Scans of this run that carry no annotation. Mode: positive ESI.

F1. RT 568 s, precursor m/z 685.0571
<peaks>
	(173.152,1000)
	(231.195,353)
	(117.091,316)
	(233.174,267)
	(269.719,262)
	(175.133,228)
	(298.738,219)
	(289.239,187)
	(115.111,185)
	(327.762,153)
	(272.196,152)
	(232.197,151)
	(356.782,135)
	(243.175,110)
	(174.155,109)
	(291.214,106)
	(347.277,105)
	(330.237,92)
</peaks>

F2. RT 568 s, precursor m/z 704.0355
<peaks>
	(699.988,1000)
	(365.133,926)
	(700.492,823)
	(702.192,222)
	(115.111,187)
	(445.258,182)
	(117.091,167)
	(173.153,158)
	(702.508,148)
	(319.226,143)
	(699.025,133)
	(280.178,128)
	(283.259,123)
	(701.506,123)
	(176.138,118)
	(185.126,118)
	(669.980,113)
	(233.169,108)
</peaks>

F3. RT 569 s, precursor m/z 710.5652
<peaks>
	(708.046,1000)
	(707.549,773)
	(708.550,353)
	(709.056,176)
	(706.977,139)
	(365.139,126)
	(707.473,110)
	(173.152,86)
	(699.033,68)
	(708.468,66)
	(366.135,64)
	(707.980,60)
	(117.089,56)
	(685.520,48)
	(699.536,48)
	(115.113,45)
	(706.477,45)
	(700.028,44)
</peaks>

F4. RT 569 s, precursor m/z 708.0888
<peaks>
	(706.474,1000)
	(704.996,632)
	(704.494,508)
	(365.136,388)
	(705.500,344)
	(366.138,271)
	(173.152,237)
	(703.999,203)
	(231.196,132)
	(175.133,90)
	(699.032,79)
	(685.027,77)
	(234.172,68)
	(706.008,67)
	(700.540,62)
	(115.110,57)
	(696.478,56)
	(367.142,54)
</peaks>

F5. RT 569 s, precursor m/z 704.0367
<peaks>
	(699.989,1000)
	(365.135,806)
	(700.501,476)
	(173.153,377)
	(115.112,368)
	(117.091,259)
	(700.587,189)
	(700.885,146)
	(699.045,141)
	(701.000,137)
	(684.036,132)
	(701.185,132)
	(397.284,123)
	(534.752,123)
	(696.486,123)
	(307.109,118)
	(327.765,118)
	(378.212,118)
</peaks>

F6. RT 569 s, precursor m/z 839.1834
<peaks>
	(173.153,1000)
	(117.089,662)
	(699.509,647)
	(243.941,618)
	(698.987,559)
	(836.651,529)
	(698.486,471)
	(589.487,412)
	(185.131,397)
	(625.172,368)
	(807.102,368)
	(836.709,368)
	(697.474,353)
	(613.757,338)
	(795.548,338)
	(366.138,324)
	(621.435,324)
	(203.124,309)
</peaks>

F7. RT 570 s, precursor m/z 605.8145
<peaks>
	(603.798,1000)
	(173.153,544)
	(604.126,544)
	(269.721,411)
	(231.197,344)
	(600.111,339)
	(117.089,322)
	(599.777,322)
	(601.422,322)
	(598.454,306)
	(360.292,261)
	(598.786,261)
	(600.435,261)
	(598.126,244)
	(272.201,211)
	(298.737,200)
	(597.976,200)
	(599.421,200)
</peaks>

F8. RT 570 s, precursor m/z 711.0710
<peaks>
	(708.050,1000)
	(707.547,777)
	(708.551,476)
	(709.054,194)
	(709.556,117)
	(173.156,103)
	(707.475,101)
	(365.140,83)
	(117.089,68)
	(685.007,67)
	(115.112,61)
	(366.140,57)
	(699.543,54)
	(706.977,50)
	(707.059,48)
	(708.392,42)
	(641.503,40)
	(175.133,37)
</peaks>

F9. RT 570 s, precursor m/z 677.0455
<peaks>
	(173.153,1000)
	(365.133,668)
	(337.103,665)
	(115.110,541)
	(231.195,480)
	(175.133,406)
	(117.091,389)
	(407.300,240)
	(174.154,233)
	(232.196,219)
	(291.215,208)
	(289.235,184)
	(639.476,156)
	(366.142,138)
	(233.174,134)
	(674.631,134)
	(176.137,124)
	(349.254,120)
</peaks>

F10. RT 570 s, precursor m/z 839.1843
<peaks>
	(117.090,1000)
	(173.151,983)
	(115.111,667)
	(233.174,617)
	(698.982,617)
	(706.472,517)
	(836.737,500)
	(698.490,483)
	(795.548,467)
	(185.136,433)
	(429.273,433)
	(727.473,400)
	(231.196,383)
	(338.104,383)
	(545.413,383)
	(270.257,367)
	(289.229,367)
	(310.285,367)
</peaks>

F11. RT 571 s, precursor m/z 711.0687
<peaks>
	(708.047,1000)
	(707.545,743)
	(708.551,594)
	(709.054,391)
	(365.136,141)
	(173.153,123)
	(707.481,103)
	(366.139,99)
	(707.986,87)
	(699.036,73)
	(685.013,69)
	(708.475,64)
	(706.980,62)
	(709.555,60)
	(117.091,47)
	(699.532,46)
	(115.109,44)
	(707.634,36)
</peaks>

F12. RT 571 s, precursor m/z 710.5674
<peaks>
	(708.047,1000)
	(707.546,776)
	(708.549,376)
	(706.971,163)
	(709.051,123)
	(707.978,88)
	(365.134,86)
	(707.476,85)
	(706.481,70)
	(173.152,62)
	(289.236,41)
	(708.477,39)
	(699.038,38)
	(117.090,37)
	(115.112,37)
	(366.138,37)
	(231.198,27)
	(685.034,25)
</peaks>

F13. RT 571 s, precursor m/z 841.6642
<peaks>
	(839.138,1000)
	(838.637,498)
	(839.637,424)
	(231.193,165)
	(840.138,143)
	(173.151,121)
	(175.131,108)
	(385.808,103)
	(174.158,94)
	(698.487,89)
	(698.996,86)
	(117.091,67)
	(589.470,67)
	(156.078,64)
	(278.251,59)
	(740.361,59)
	(838.773,59)
	(97.067,57)
</peaks>

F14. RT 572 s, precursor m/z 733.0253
<peaks>
	(698.984,1000)
	(698.485,967)
	(699.490,271)
	(241.209,146)
	(730.035,137)
	(700.000,133)
	(685.013,129)
	(731.275,112)
	(231.209,104)
	(135.004,100)
	(610.951,100)
	(157.121,96)
	(159.136,96)
	(729.691,96)
	(205.194,92)
	(714.476,92)
	(295.265,88)
	(336.278,88)
</peaks>

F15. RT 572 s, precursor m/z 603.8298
<peaks>
	(598.118,1000)
	(600.110,967)
	(598.456,542)
	(598.788,497)
	(599.772,497)
	(600.442,448)
	(272.197,376)
	(298.739,376)
	(243.171,343)
	(173.152,337)
	(233.174,337)
	(269.718,309)
	(600.768,304)
	(117.090,287)
	(231.194,276)
	(601.431,271)
	(447.293,238)
	(289.243,227)
</peaks>

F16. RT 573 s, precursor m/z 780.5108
<peaks>
	(698.485,1000)
	(698.986,724)
	(696.509,281)
	(697.014,199)
	(699.994,188)
	(696.005,166)
	(699.487,113)
	(700.490,99)
	(699.649,87)
	(778.041,87)
	(698.924,79)
	(639.529,65)
	(697.510,62)
	(488.345,60)
	(741.968,60)
	(133.083,58)
	(267.226,58)
	(746.958,58)
</peaks>

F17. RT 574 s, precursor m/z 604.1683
<peaks>
	(598.458,1000)
	(115.111,954)
	(600.438,908)
	(598.125,899)
	(599.768,889)
	(600.106,789)
	(173.155,762)
	(117.091,642)
	(598.787,624)
	(601.765,550)
	(600.775,532)
	(602.576,459)
	(347.275,431)
	(269.721,385)
	(301.214,376)
	(414.820,367)
	(283.262,349)
	(405.312,340)
</peaks>

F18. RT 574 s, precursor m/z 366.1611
<peaks>
	(243.098,1000)
	(131.106,667)
	(145.958,639)
	(151.092,639)
	(129.989,611)
	(141.114,583)
	(179.095,583)
	(183.084,556)
	(325.175,556)
</peaks>

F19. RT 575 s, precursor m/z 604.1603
<peaks>
	(598.455,1000)
	(600.104,717)
	(599.775,637)
	(269.717,323)
	(598.124,291)
	(598.785,291)
	(173.154,287)
	(115.111,283)
	(600.437,243)
	(599.122,223)
	(214.153,211)
	(233.176,203)
	(602.570,195)
	(185.134,191)
	(117.089,187)
	(301.217,183)
	(356.779,179)
	(601.110,175)
</peaks>

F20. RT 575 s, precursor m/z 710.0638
<peaks>
	(707.549,1000)
	(708.048,829)
	(708.551,528)
	(365.135,337)
	(706.973,300)
	(706.475,188)
	(366.141,180)
	(707.982,160)
	(173.155,118)
	(707.473,70)
	(117.091,54)
	(685.016,52)
	(703.064,49)
	(231.193,47)
	(291.212,46)
	(115.110,40)
	(101.094,35)
	(145.124,35)
</peaks>

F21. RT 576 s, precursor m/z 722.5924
<peaks>
	(679.462,1000)
	(720.533,1000)
	(714.048,902)
	(117.091,883)
	(115.111,765)
	(720.224,745)
	(173.149,686)
	(308.291,686)
	(720.684,667)
	(443.815,569)
	(706.510,569)
	(719.886,569)
	(365.137,549)
	(720.597,549)
	(720.895,529)
	(210.131,510)
	(231.192,510)
	(438.291,490)
</peaks>

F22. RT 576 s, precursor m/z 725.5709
<peaks>
	(722.553,1000)
	(723.052,623)
	(723.560,301)
	(724.057,290)
	(115.110,98)
	(714.035,80)
	(705.494,76)
	(337.108,70)
	(173.151,66)
	(289.235,63)
	(698.998,61)
	(117.090,58)
	(716.532,58)
	(453.213,56)
	(722.312,56)
	(707.504,54)
	(175.134,53)
	(233.172,53)
</peaks>

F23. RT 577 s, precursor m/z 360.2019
<peaks>
	(163.075,1000)
	(105.033,207)
	(164.078,169)
	(221.163,69)
	(243.931,61)
	(277.234,59)
	(107.967,51)
	(192.957,51)
	(316.939,51)
	(134.027,49)
	(106.038,41)
</peaks>

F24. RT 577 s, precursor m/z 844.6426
<peaks>
	(841.617,1000)
	(841.112,757)
	(842.115,712)
	(842.618,248)
	(173.152,96)
	(843.106,90)
	(231.197,75)
	(840.619,66)
	(371.242,58)
	(174.154,50)
	(115.112,49)
	(214.155,36)
	(841.708,31)
	(301.715,29)
	(337.109,29)
	(329.231,28)
	(840.131,27)
	(796.534,26)
</peaks>

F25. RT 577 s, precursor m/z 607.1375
<peaks>
	(605.449,1000)
	(603.801,371)
	(600.444,366)
	(173.153,296)
	(600.108,270)
	(599.772,237)
	(598.786,195)
	(598.122,191)
	(598.452,191)
	(601.421,162)
	(604.473,160)
	(604.127,158)
	(233.176,147)
	(600.782,147)
	(115.110,121)
	(289.238,121)
	(299.230,116)
	(243.174,105)
</peaks>

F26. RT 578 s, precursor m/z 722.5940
<peaks>
	(115.110,1000)
	(173.154,870)
	(714.037,809)
	(714.542,555)
	(174.159,488)
	(233.176,463)
	(117.091,389)
	(175.131,377)
	(720.689,370)
	(715.534,352)
	(705.503,339)
	(231.196,315)
	(720.545,302)
	(241.194,247)
	(298.750,247)
	(706.495,247)
	(715.053,247)
	(118.096,241)
</peaks>

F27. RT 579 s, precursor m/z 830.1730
<peaks>
	(231.196,1000)
	(173.153,943)
	(115.111,929)
	(175.132,929)
	(233.174,887)
	(356.780,591)
	(117.092,577)
	(174.156,577)
	(347.276,507)
	(189.148,437)
	(291.220,437)
	(289.233,423)
	(717.964,408)
	(217.151,394)
	(828.621,394)
	(177.150,380)
	(481.883,380)
	(484.339,380)
</peaks>

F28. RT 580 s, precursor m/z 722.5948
<peaks>
	(173.154,1000)
	(117.091,665)
	(115.112,520)
	(231.194,354)
	(714.038,352)
	(233.174,312)
	(714.543,303)
	(175.133,250)
	(705.501,162)
	(174.158,146)
	(715.036,123)
	(99.080,106)
	(298.742,100)
	(289.234,99)
	(269.719,89)
	(405.320,88)
	(715.536,84)
	(716.515,84)
</peaks>

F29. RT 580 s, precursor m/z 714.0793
<peaks>
	(173.153,1000)
	(231.194,625)
	(117.092,494)
	(327.758,488)
	(115.111,481)
	(272.201,431)
	(289.237,394)
	(233.177,375)
	(359.265,369)
	(356.777,312)
	(269.716,306)
	(328.264,294)
	(299.241,288)
	(175.132,269)
	(347.277,263)
	(463.360,263)
	(177.092,250)
	(174.157,238)
</peaks>

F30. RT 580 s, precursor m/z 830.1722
<peaks>
	(231.193,1000)
	(173.153,886)
	(385.802,491)
	(117.090,481)
	(233.173,481)
	(175.132,396)
	(327.761,396)
	(214.162,358)
	(348.277,340)
	(298.741,292)
	(539.758,292)
	(217.192,283)
	(395.304,283)
	(308.245,264)
	(269.723,255)
	(232.185,245)
	(291.216,245)
	(339.245,245)
</peaks>

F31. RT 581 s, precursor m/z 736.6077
<peaks>
	(733.020,1000)
	(733.516,978)
	(734.019,798)
	(734.530,731)
	(735.019,495)
	(115.108,416)
	(720.520,382)
	(732.650,360)
	(691.474,337)
	(365.153,326)
	(311.280,315)
	(310.204,292)
	(638.796,292)
	(672.097,281)
	(174.185,270)
	(117.092,259)
	(308.246,259)
	(382.858,247)
</peaks>

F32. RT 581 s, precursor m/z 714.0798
<peaks>
	(173.153,1000)
	(233.174,494)
	(289.239,410)
	(117.090,404)
	(298.741,355)
	(115.112,349)
	(327.761,325)
	(175.133,322)
	(231.194,316)
	(269.719,286)
	(301.218,175)
	(347.274,160)
	(174.156,157)
	(357.288,157)
	(429.278,151)
	(385.800,148)
	(394.801,129)
	(405.329,129)
</peaks>

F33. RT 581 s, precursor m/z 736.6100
<peaks>
	(733.521,1000)
	(733.017,680)
	(734.023,667)
	(173.153,571)
	(734.521,513)
	(115.111,346)
	(231.198,218)
	(117.088,199)
	(233.175,192)
	(695.439,179)
	(309.280,173)
	(384.774,173)
	(119.051,160)
	(295.265,160)
	(298.756,160)
	(353.946,160)
	(611.905,160)
	(733.633,160)
</peaks>

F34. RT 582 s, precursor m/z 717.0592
<peaks>
	(714.039,1000)
	(714.537,964)
	(173.154,577)
	(715.044,475)
	(231.196,372)
	(115.111,344)
	(270.224,291)
	(298.738,290)
	(269.717,277)
	(117.091,271)
	(289.236,234)
	(175.133,196)
	(233.176,194)
	(385.806,140)
	(299.249,130)
	(347.280,122)
	(272.199,120)
	(327.758,117)
</peaks>

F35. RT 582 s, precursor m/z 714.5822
<peaks>
	(173.153,1000)
	(298.739,445)
	(231.196,400)
	(175.132,317)
	(117.090,302)
	(269.721,300)
	(115.112,283)
	(233.175,281)
	(289.236,271)
	(291.212,209)
	(356.783,209)
	(330.237,201)
	(327.761,188)
	(405.321,170)
	(328.266,133)
	(214.152,132)
	(232.200,132)
	(371.239,128)
</peaks>

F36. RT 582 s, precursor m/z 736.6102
<peaks>
	(733.516,1000)
	(733.016,579)
	(734.020,352)
	(734.522,328)
	(115.112,275)
	(117.092,172)
	(724.502,132)
	(173.155,130)
	(735.024,111)
	(725.008,87)
	(118.097,77)
	(138.115,71)
	(233.917,69)
	(487.679,66)
	(574.208,66)
	(269.248,64)
	(291.152,64)
	(734.352,64)
</peaks>

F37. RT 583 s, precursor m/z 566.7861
<peaks>
	(561.406,1000)
	(561.755,911)
	(561.078,761)
	(559.757,743)
	(117.090,637)
	(214.155,513)
	(327.762,504)
	(233.173,487)
	(272.200,451)
	(562.716,451)
	(289.237,434)
	(173.154,425)
	(301.219,389)
	(559.428,380)
	(560.098,380)
	(331.240,354)
	(298.741,318)
	(282.279,301)
</peaks>

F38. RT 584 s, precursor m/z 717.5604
<peaks>
	(714.038,1000)
	(173.153,893)
	(714.540,583)
	(715.044,446)
	(231.194,432)
	(115.112,351)
	(233.174,344)
	(117.091,295)
	(298.738,235)
	(175.134,199)
	(269.720,159)
	(327.762,127)
	(289.237,117)
	(243.175,115)
	(356.780,111)
	(715.546,106)
	(115.075,83)
	(359.763,82)
</peaks>

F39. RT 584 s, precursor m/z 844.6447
<peaks>
	(841.616,1000)
	(841.113,610)
	(842.119,515)
	(842.617,176)
	(173.154,92)
	(843.115,68)
	(115.111,51)
	(840.648,47)
	(231.194,38)
	(840.144,31)
	(214.154,29)
	(117.091,23)
</peaks>

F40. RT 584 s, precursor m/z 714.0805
<peaks>
	(173.154,1000)
	(231.195,377)
	(115.111,254)
	(298.739,188)
	(233.176,177)
	(269.719,175)
	(289.236,165)
	(356.782,165)
	(327.760,151)
	(175.132,127)
	(117.091,126)
	(270.222,119)
	(301.217,116)
	(299.243,106)
	(291.216,104)
	(232.197,93)
	(328.260,83)
	(241.200,76)
</peaks>

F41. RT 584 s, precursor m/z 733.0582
<peaks>
	(729.010,1000)
	(729.515,524)
	(173.155,345)
	(117.090,224)
	(730.010,193)
	(728.506,190)
	(730.534,172)
	(730.901,162)
	(730.555,141)
	(725.022,128)
	(115.110,117)
	(231.192,117)
	(692.463,114)
	(730.660,110)
	(728.054,107)
	(694.458,103)
	(191.125,97)
</peaks>

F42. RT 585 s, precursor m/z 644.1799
<peaks>
	(642.489,1000)
	(269.718,280)
	(638.797,271)
	(173.151,262)
	(175.135,262)
	(115.112,243)
	(639.140,211)
	(637.150,202)
	(117.095,197)
	(233.170,179)
	(272.195,179)
	(638.157,174)
	(637.479,170)
	(327.757,165)
	(638.462,165)
	(637.822,161)
	(641.945,161)
	(371.240,156)
</peaks>

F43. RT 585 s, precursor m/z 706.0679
<peaks>
	(365.135,1000)
	(289.236,347)
	(173.153,303)
	(231.197,220)
	(175.135,217)
	(523.391,159)
	(115.113,152)
	(291.215,137)
	(366.140,134)
	(407.294,130)
	(495.259,116)
	(290.226,112)
	(267.229,105)
	(233.174,101)
	(703.591,101)
	(348.291,94)
	(703.119,94)
	(704.179,90)
</peaks>

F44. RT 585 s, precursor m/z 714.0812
<peaks>
	(173.153,1000)
	(231.196,699)
	(269.720,401)
	(298.740,348)
	(115.111,307)
	(233.174,307)
	(327.760,301)
	(117.091,255)
	(289.237,214)
	(243.177,182)
	(347.278,178)
	(356.782,175)
	(175.133,153)
	(270.224,145)
	(328.263,138)
	(272.198,132)
	(291.215,121)
	(241.198,118)
</peaks>

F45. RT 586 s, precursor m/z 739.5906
<peaks>
	(737.068,1000)
	(736.567,897)
	(737.570,467)
	(735.996,212)
	(738.073,206)
	(736.495,148)
	(736.998,132)
	(117.091,127)
	(735.496,97)
	(173.153,95)
	(115.111,44)
	(728.549,44)
	(233.176,40)
	(714.039,34)
	(714.549,32)
	(289.239,27)
	(727.756,27)
	(736.935,27)
</peaks>

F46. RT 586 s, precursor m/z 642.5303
<peaks>
	(637.156,1000)
	(636.808,843)
	(197.116,400)
	(638.457,365)
	(173.154,356)
	(243.168,356)
	(638.805,330)
	(327.761,322)
	(637.490,313)
	(418.995,296)
	(386.961,261)
	(418.661,261)
	(639.476,261)
	(405.313,252)
	(637.932,252)
	(241.200,243)
	(340.935,243)
	(360.933,243)
</peaks>

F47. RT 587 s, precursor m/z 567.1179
<peaks>
	(561.413,1000)
	(562.728,868)
	(561.080,772)
	(565.439,763)
	(563.071,570)
	(560.436,535)
	(115.112,526)
	(243.176,526)
	(559.430,526)
	(560.093,482)
	(405.319,474)
	(561.752,474)
	(559.765,439)
	(565.100,430)
	(115.075,377)
	(265.960,377)
	(563.389,368)
	(564.710,368)
</peaks>

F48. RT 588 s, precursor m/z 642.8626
<peaks>
	(636.815,1000)
	(637.146,1000)
	(637.486,565)
	(638.797,515)
	(637.815,495)
	(173.152,444)
	(639.150,394)
	(115.111,354)
	(233.175,354)
	(238.196,303)
	(311.225,303)
	(203.158,293)
	(299.736,283)
	(306.890,283)
	(582.744,283)
	(291.220,263)
	(611.916,263)
	(638.475,263)
</peaks>

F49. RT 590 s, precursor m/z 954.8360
<peaks>
	(145.122,1000)
	(289.236,388)
	(938.761,268)
	(217.178,264)
	(361.297,248)
	(505.419,240)
	(173.155,228)
	(433.349,228)
	(577.470,224)
	(290.243,208)
	(218.186,200)
	(937.764,168)
	(270.218,160)
	(145.960,156)
	(507.420,144)
	(146.126,128)
	(939.781,116)
	(158.968,108)
</peaks>

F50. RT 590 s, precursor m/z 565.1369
<peaks>
	(243.175,1000)
	(115.111,906)
	(560.092,874)
	(561.404,863)
	(561.079,579)
	(559.424,526)
	(231.194,495)
	(561.748,495)
	(272.196,484)
	(173.152,474)
	(233.174,474)
	(270.224,474)
	(563.061,474)
	(301.217,453)
	(289.241,442)
	(330.237,442)
	(298.736,421)
	(562.080,421)
</peaks>

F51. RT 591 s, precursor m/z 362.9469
<peaks>
	(163.076,1000)
	(105.035,552)
	(158.964,458)
	(164.076,438)
	(226.947,333)
	(106.036,250)
	(107.967,229)
	(149.022,229)
	(360.326,208)
	(235.098,198)
	(243.103,198)
</peaks>

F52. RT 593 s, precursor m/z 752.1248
<peaks>
	(115.112,1000)
	(429.274,869)
	(173.155,695)
	(385.957,652)
	(226.027,587)
	(744.066,543)
	(749.548,543)
	(334.810,522)
	(744.120,522)
	(750.468,522)
	(134.020,500)
	(488.328,500)
	(734.727,500)
	(357.963,456)
	(395.815,456)
	(750.223,456)
	(750.556,456)
	(241.194,435)
</peaks>

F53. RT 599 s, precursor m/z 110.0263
<peaks>
	(99.013,1000)
	(90.007,490)
	(98.961,232)
	(91.009,179)
	(100.011,159)
	(108.013,152)
	(98.013,146)
	(100.955,146)
	(94.956,126)
</peaks>

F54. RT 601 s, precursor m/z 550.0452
<peaks>
	(526.991,1000)
	(538.500,766)
	(539.014,213)
	(527.493,146)
	(440.136,117)
	(539.510,109)
	(341.872,105)
	(511.055,100)
	(526.482,100)
	(379.818,96)
	(393.776,96)
	(494.516,96)
	(507.725,96)
	(543.575,96)
	(335.826,92)
	(474.817,92)
	(541.501,92)
	(330.806,88)
</peaks>

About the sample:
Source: Homo sapiens
Instrument: maXis
Material: skin swab
Data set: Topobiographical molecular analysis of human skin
